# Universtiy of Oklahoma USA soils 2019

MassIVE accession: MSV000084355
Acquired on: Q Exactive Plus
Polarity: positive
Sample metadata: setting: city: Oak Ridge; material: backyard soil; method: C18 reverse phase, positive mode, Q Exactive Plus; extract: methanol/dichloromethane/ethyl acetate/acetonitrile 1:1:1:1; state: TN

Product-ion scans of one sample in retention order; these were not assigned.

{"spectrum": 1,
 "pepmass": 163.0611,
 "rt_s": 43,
 "msms": {"56.9655": 1.00, "140.0297": 0.19, "84.9601": 0.15, "116.9861": 0.07, "134.9964": 0.07, "98.9756": 0.07, "97.0078": 0.06, "102.9689": 0.06, "120.9790": 0.05, "139.9818": 0.05, "116.9663": 0.03, "138.9892": 0.03}}

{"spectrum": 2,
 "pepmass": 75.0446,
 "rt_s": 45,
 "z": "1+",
 "msms": {"75.0445": 1.00, "58.0295": 0.30, "56.9655": 0.29, "70.2618": 0.24, "57.0454": 0.09, "57.0536": 0.05, "50.5305": 0.04, "55.0879": 0.04, "52.9064": 0.03, "66.9161": 0.03}}

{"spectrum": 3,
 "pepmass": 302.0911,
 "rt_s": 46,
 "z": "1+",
 "msms": {"84.9601": 1.00, "191.0224": 0.45, "102.9705": 0.14, "173.0118": 0.09, "209.0329": 0.06}}

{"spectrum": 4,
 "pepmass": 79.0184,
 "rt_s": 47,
 "msms": {"56.9655": 1.00, "61.0291": 0.26, "67.5105": 0.16, "79.0220": 0.10, "76.5157": 0.08, "63.9983": 0.06, "58.5054": 0.04, "79.0182": 0.03}}

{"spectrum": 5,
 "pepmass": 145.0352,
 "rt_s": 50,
 "msms": {"122.0193": 1.00, "56.9655": 0.50, "97.0079": 0.14, "84.9601": 0.12, "78.9976": 0.06, "60.9871": 0.04, "104.0088": 0.04, "145.0351": 0.03}}

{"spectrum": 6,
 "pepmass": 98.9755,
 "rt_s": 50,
 "msms": {"56.9655": 1.00, "87.0044": 0.55, "98.9756": 0.40, "88.0046": 0.16, "71.9524": 0.11, "72.9377": 0.08, "77.9992": 0.07, "96.0095": 0.06, "97.0097": 0.06, "90.9480": 0.06, "71.0497": 0.04}}

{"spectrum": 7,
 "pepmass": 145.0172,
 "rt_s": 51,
 "msms": {"122.0193": 1.00, "56.9655": 0.49, "84.9601": 0.14, "97.0079": 0.13, "78.9975": 0.06, "104.0087": 0.04, "60.9872": 0.03, "121.9663": 0.03}}

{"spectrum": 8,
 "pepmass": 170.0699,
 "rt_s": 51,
 "msms": {"98.9756": 1.00, "116.9860": 0.81, "134.9964": 0.47, "84.9601": 0.34, "56.9655": 0.14, "158.0122": 0.09, "61.0290": 0.08, "119.0190": 0.08, "102.9705": 0.06, "140.0017": 0.06, "93.0577": 0.05, "128.9505": 0.04, "92.0498": 0.03, "153.0067": 0.03}}

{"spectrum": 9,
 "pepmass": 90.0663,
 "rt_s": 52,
 "msms": {"62.0324": 1.00, "61.0291": 0.99, "56.9655": 0.27, "79.0184": 0.05}}

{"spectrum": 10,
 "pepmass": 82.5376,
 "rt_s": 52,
 "msms": {"71.0296": 1.00, "56.9655": 0.26, "80.0348": 0.21, "62.0244": 0.06, "56.0501": 0.05, "58.9615": 0.03}}

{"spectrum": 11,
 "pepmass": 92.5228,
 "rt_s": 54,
 "msms": {"60.9583": 1.00, "63.0333": 0.22, "64.0367": 0.20, "81.0148": 0.17, "90.0201": 0.08}}

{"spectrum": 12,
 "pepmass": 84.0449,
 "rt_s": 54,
 "msms": {"84.0448": 1.00, "56.0502": 0.24, "72.0284": 0.05, "60.9584": 0.03}}
